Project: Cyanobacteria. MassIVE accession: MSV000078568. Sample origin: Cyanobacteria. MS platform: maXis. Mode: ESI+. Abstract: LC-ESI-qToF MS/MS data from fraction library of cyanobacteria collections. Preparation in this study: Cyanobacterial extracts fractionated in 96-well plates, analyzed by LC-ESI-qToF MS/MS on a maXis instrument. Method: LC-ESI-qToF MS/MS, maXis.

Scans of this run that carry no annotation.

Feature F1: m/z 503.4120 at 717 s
50-100%: 501.4592
10-50%: 97.1002; 151.1917; 153.1660; 172.1556; 184.9313; 186.9236; 221.1329; 227.0001; 320.9364; 366.9974; 367.4247; 404.9316; 429.4624; 438.2690; 439.2614; 467.4131; 500.4611; 500.4941

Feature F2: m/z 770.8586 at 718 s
50-100%: 227.0485
10-50%: 195.2083; 228.0495; 295.0734; 358.3345; 363.0806; 431.0985; 470.4922; 495.4956; 499.1153; 500.1297; 521.5296; 524.4342; 528.6964; 567.1303; 567.2392; 632.7332; 635.1429; 650.7774; 703.1890; 704.9125; 705.9308; 753.0082; 755.1293; 767.8254; 767.9541
0-10%: 159.0306; 636.1507

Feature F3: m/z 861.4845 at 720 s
50-100%: 583.3600; 605.3481
10-50%: 226.9939; 271.0318; 301.2642; 322.3076; 330.1053; 368.9419; 447.3360; 482.3889; 488.9557; 490.9517; 499.0034; 575.5780; 583.4059; 583.4798; 584.1387; 584.3560; 585.3605; 606.3494; 793.7457; 815.6552; 826.8471; 857.7890; 857.8581; 858.8245; 859.8447; 861.4965

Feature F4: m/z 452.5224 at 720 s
50-100%: 226.9941; 268.2298; 322.9297; 350.8737; 408.3955; 449.9923
10-50%: 355.3323; 413.3381

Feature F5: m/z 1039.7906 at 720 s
50-100%: 735.6671; 915.8228; 997.8788; 998.8706; 1025.9153
10-50%: 226.9885; 227.0174; 239.2771; 423.3475; 430.9896; 439.3449; 444.2260; 481.3936; 621.5063; 693.5483; 773.6196; 807.7025; 808.7030; 876.7777; 893.7662; 916.8130; 945.8376; 956.8698; 957.8393; 985.8749; 999.9581; 1026.9165; 1027.9082

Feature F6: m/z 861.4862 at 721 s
50-100%: 227.0054; 583.3915; 605.3837
10-50%: 146.1511; 159.0013; 159.1461; 224.1392; 257.1932; 271.0500; 273.2480; 289.0675; 311.3020; 321.2672; 323.2796; 584.3939; 585.3934; 607.3943; 793.8123; 793.8749; 794.8028; 811.6575; 817.7882; 857.8456; 857.8895; 857.9557; 858.8394; 858.8897; 859.9033

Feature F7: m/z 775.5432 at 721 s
50-100%: 257.2538; 469.3903; 498.4352; 519.4116
10-50%: 161.0906; 203.0962; 223.1093; 224.1780; 261.1895; 263.1878; 313.3583; 355.2719; 417.3925; 427.3498; 471.3819; 472.2899; 494.9644; 495.4251; 497.4366; 501.0458; 519.5354; 536.7354; 592.4797; 646.6727; 704.6683; 771.6707; 773.7128; 773.7734

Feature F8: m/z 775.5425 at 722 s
50-100%: 497.4294
10-50%: 243.1421; 313.3502; 498.4347; 519.4200; 520.4239
0-10%: 127.0686; 158.9985; 185.0889; 239.2944; 335.3426; 363.0175; 501.0207; 522.7274; 635.0308; 771.6898; 771.7521; 772.7988; 773.6827; 773.8059; 774.0277

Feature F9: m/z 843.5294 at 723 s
50-100%: 775.7231
10-50%: 497.4323; 776.7282; 777.7307
0-10%: 137.0520; 249.0613; 299.1447; 323.2801; 498.4311; 519.4185; 613.6361; 614.6547; 778.7333; 797.7104; 798.7070; 839.6967; 839.8849; 841.9010

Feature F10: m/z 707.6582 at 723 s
50-100%: 704.6336
10-50%: 153.1127; 213.0919; 228.0129; 233.1332; 236.2131; 253.1778; 264.1843; 385.3327; 408.3016; 420.4291; 428.4341; 494.6896; 518.7206; 560.4046; 592.6415; 632.5281; 635.5065; 637.5624; 642.6013; 650.6039; 672.5889; 689.6441; 703.6204; 705.5745; 705.6337; 705.9794; 707.6553

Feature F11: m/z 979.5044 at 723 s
50-100%: 775.7285
10-50%: 159.0015; 227.0002; 273.2456; 299.1662; 301.2839; 363.0125; 440.6542; 497.4355; 519.4100; 537.4332; 561.4811; 776.7386; 777.7348; 797.7131; 798.7100; 839.0366; 933.7137; 934.7296
0-10%: 173.1767; 207.0707; 259.1432; 269.1839; 318.2746; 498.4329; 593.5674; 974.9715; 977.9881

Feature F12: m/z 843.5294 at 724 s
50-100%: 775.7233; 776.7256
10-50%: 777.7300
0-10%: 497.4295; 498.4358; 519.4192; 797.7133; 798.7141

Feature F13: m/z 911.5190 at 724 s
50-100%: 775.7231
10-50%: 497.4334; 776.7243; 777.7307
0-10%: 251.1857; 498.4387; 539.3684; 561.3948; 562.6076; 569.0330; 774.3112; 775.0425; 853.8237; 878.7289; 907.9484; 908.8427; 909.7114; 909.8712; 909.9418

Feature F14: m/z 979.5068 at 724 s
50-100%: 775.7236
10-50%: 776.7304; 777.7322; 797.7201; 933.7117
0-10%: 227.0141; 242.1323; 295.0002; 307.2558; 406.4243; 497.4280; 498.4429; 519.4183; 530.6380; 559.4182; 637.5529; 709.0084; 735.7203; 753.7334; 774.6174; 775.8407; 779.0154; 798.7195; 811.6846; 934.7269; 935.7902; 942.7211; 977.9398

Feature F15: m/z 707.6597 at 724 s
50-100%: 704.6305
10-50%: 166.1320; 212.1829; 227.0065; 239.2417; 261.2057; 301.2417; 301.2935; 306.2931; 307.2693; 309.2685; 318.2525; 381.3760; 427.4735; 432.0260; 496.3798; 505.4715; 538.5728; 541.4686; 547.4976; 548.5414; 566.5475; 588.6054; 666.6583; 690.6778; 704.7289; 704.7900; 705.6253

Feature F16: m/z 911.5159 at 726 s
50-100%: 775.7188; 776.7249
10-50%: 497.4299; 777.7233
0-10%: 159.0100; 205.1717; 227.0046; 228.0084; 301.2371; 334.2827; 363.0178; 383.3402; 395.4223; 419.3863; 498.4261; 519.4067; 540.3878; 623.6099; 628.6008; 635.6173; 640.5652; 659.7711; 775.8765; 776.8138; 778.2070; 778.7244; 874.9885; 909.7692

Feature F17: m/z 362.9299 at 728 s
50-100%: 159.0398; 227.0605
0-10%: 69.9030; 71.0798; 91.0234; 228.0701; 229.0658; 233.2397; 263.2559; 305.3180; 323.1199; 338.1089; 360.3542; 361.3293; 361.3710; 361.4123

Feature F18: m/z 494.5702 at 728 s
50-100%: 159.0359; 227.0593
10-50%: 91.0207; 254.9129; 295.0807; 363.0975; 435.0338; 464.7447; 490.3364; 491.5362; 492.8066

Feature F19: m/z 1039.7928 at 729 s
50-100%: 227.0629; 363.1007; 735.8934; 916.0825; 918.0732; 958.1332; 998.1896; 999.1746
10-50%: 303.3071; 337.0957; 370.3735; 431.1191; 512.5946; 621.6960; 654.7089; 661.7286; 703.2042; 736.8934; 771.2286; 787.8760; 807.9390; 808.9623; 876.0356; 917.1373; 919.0839; 959.1313; 1026.2203; 1027.2407

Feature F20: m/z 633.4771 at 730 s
50-100%: 307.2595; 363.0129; 431.0155
10-50%: 159.0018; 221.2090; 227.0030; 263.2217; 265.2376; 280.2499; 280.3299; 295.0044; 308.2670; 309.2657; 364.0132; 377.3451; 405.3530; 406.3614; 432.0173; 452.3304; 469.3672; 519.5270; 534.7141; 535.6212; 631.5653; 631.6088; 631.6561
0-10%: 236.2262; 435.4257

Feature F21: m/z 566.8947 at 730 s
50-100%: 227.0055
10-50%: 110.8668; 121.1184; 159.0014; 229.0791; 295.0063; 363.0137; 381.0431; 431.0169; 548.6331; 549.6362; 563.7139
0-10%: 230.9750; 262.3112; 279.1580; 307.3475; 363.3633; 424.3034; 432.0228; 433.0199; 479.6676; 493.6823; 499.0350; 520.7034; 530.6211; 533.9503; 563.5248; 564.5956

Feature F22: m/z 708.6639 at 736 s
50-100%: 495.5015; 496.5061; 551.5918
10-50%: 205.1869; 279.3358; 318.3101; 421.4916; 431.1265; 436.1678; 439.4165; 480.7684; 482.4548; 552.5984; 567.1842; 593.6968; 619.5805; 659.7969; 663.7767; 664.7715; 665.7872; 671.2911; 691.8987; 704.8251; 704.9731; 705.8016; 705.8787; 706.1259; 706.8331

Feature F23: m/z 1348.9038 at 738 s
50-100%: 685.6010; 686.6054
10-50%: 687.6041
0-10%: 226.9986; 431.0191; 685.4648; 688.6022; 689.6135; 727.6444; 775.7346

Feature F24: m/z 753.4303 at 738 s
50-100%: 685.6016; 686.6063
10-50%: 227.0029; 687.6165; 709.5442; 710.5606; 711.5503; 712.5549; 749.6958
0-10%: 122.1354; 123.0699; 216.9672; 264.3285; 280.2611; 363.0196; 372.3750; 456.9416; 495.3798; 501.4860; 525.4266; 621.5920; 641.9857; 686.3823; 693.5352; 703.6157; 751.7081; 751.7527; 751.8403

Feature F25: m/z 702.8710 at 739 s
50-100%: 227.0040; 431.0145
10-50%: 159.0002; 363.0070; 495.3861; 499.0169; 551.4492; 567.0196; 637.5544; 663.6051; 685.5829; 699.7787
0-10%: 229.0123; 287.2674; 295.0043; 332.4129; 364.0230; 365.0112; 391.3773; 449.3834; 459.3546; 492.3420; 533.5443; 542.5991; 607.5558; 635.6437; 677.6342; 687.7764

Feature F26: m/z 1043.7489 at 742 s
50-100%: 918.0647; 919.0673; 958.1183
10-50%: 227.0602; 363.1007; 431.1182; 581.6384; 582.6438; 609.6329; 621.6814; 623.6633; 653.6843; 685.7626; 735.8788; 737.8907; 763.9429; 771.2062; 807.9456; 808.9370; 906.0776; 907.2643; 920.0726; 959.1160; 960.1174; 1026.2062; 1027.2057; 1040.2634; 1041.2697

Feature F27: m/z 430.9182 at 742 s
50-100%: 227.0577
10-50%: 159.0380; 228.0597; 253.0060
0-10%: 159.0739; 219.2039; 221.2247; 226.0596; 229.0622; 277.0677; 295.0664; 314.3193; 363.0983; 363.1324; 428.4467

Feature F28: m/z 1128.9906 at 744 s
50-100%: 466.7546
10-50%: 227.0579; 461.6624; 467.7530; 490.1274; 754.9420; 787.8690; 863.8816; 867.2911
0-10%: 335.3221; 431.1463; 447.1070; 464.6530; 504.4847; 509.4693; 520.5834; 537.0641; 583.1815; 659.8351; 764.6714; 775.9065; 813.9523; 856.2339; 944.9878; 973.5913; 1043.8086; 1044.2354; 1112.3170

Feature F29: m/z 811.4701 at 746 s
50-100%: 146.1524
10-50%: 147.1261; 147.1567; 555.3558; 556.3602; 583.3947
0-10%: 148.1309; 148.1588; 150.1645; 227.0052; 269.2938; 271.0546; 273.2425; 329.1051; 478.3000; 541.0170; 557.3497; 584.3980; 585.4039; 609.0148; 807.8295; 808.7466; 808.8060; 808.8575; 809.6489; 809.7274; 809.8262; 809.8843

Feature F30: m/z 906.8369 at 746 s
50-100%: 227.0082
10-50%: 145.1659; 205.1208; 249.2173; 260.1864; 318.3265; 363.0086; 372.2985; 386.9468; 390.3609; 431.0204; 487.4903; 499.0201; 503.3626; 538.3912; 539.3621; 566.3840; 615.3572; 625.4155; 626.4928; 635.0266; 739.5846; 771.0313; 798.8455; 839.0352; 839.6901; 903.9392; 904.7870

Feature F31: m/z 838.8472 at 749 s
50-100%: 226.9480; 566.8842; 702.8610
10-50%: 158.9624; 362.9224; 430.9109; 431.9198; 498.8977; 567.8912; 583.2419; 634.8749; 703.8677; 770.8412; 836.7130; 838.8533
0-10%: 63.9204; 228.9490; 294.9384; 404.0268; 453.5500; 499.9119; 634.6077; 702.9767; 771.8481; 772.8680; 775.5320; 835.7289; 836.8131

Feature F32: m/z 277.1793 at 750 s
50-100%: 277.1759
0-10%: 153.0493; 158.9557; 165.0557; 171.9668; 175.1710; 191.1735; 203.9938; 208.0763; 209.0708; 211.8399; 212.0224; 215.1406; 216.1519; 219.1293; 222.0054; 235.0931; 235.1279; 236.0494; 237.1330; 238.1425; 254.0624; 255.0744; 256.0563; 261.1402; 272.1674; 275.1368; 275.2032
